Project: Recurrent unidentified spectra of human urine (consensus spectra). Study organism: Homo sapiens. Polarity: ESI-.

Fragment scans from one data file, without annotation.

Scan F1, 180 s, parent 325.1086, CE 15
267.0738	1
325.1077	100

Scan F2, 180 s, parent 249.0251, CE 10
181.0367	100
249.0245	3

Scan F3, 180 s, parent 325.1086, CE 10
324.9381	1
325.1077	100

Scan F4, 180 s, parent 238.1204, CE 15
109.0406	7
128.0716	1
144.9454	1
180.0526	1
181.0367	11
184.9382	1
194.9612	4
212.9719	2
238.1199	100

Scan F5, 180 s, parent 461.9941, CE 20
96.9590	17
238.0325	8
287.9764	7
292.9578	6
324.0331	3
342.0436	100
343.0470	9
357.9825	13
363.9786	4
364.0253	2
381.9841	4
443.9828	8
461.9933	42

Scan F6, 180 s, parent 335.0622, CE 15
267.0737	100
289.0276	3
335.0640	4

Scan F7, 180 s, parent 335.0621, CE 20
267.0737	100
289.0275	3

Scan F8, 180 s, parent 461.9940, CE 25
96.9590	23
168.0269	7
194.0426	3
213.0006	3
238.0325	32
241.9705	2
287.9764	4
292.9577	5
324.0331	6
342.0436	100
343.0470	9
357.9827	12
363.9784	5
364.0249	2
381.9860	4
443.9821	3
461.9933	9

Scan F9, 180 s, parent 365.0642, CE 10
88.9873	1
96.9596	20
128.0345	1
236.0205	1
245.1141	9
246.1171	1
247.9844	4
248.8464	1
267.0959	2
330.0766	6
347.0529	2
365.0636	100

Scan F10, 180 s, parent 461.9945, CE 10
96.9594	4
245.1140	2
287.9765	1
342.0440	7
343.0469	1
364.0262	1
443.9829	2
461.9935	100

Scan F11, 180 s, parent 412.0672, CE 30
96.9591	100
216.9085	2
270.8280	12

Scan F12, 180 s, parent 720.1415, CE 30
96.9584	100
225.0503	2
357.0928	4
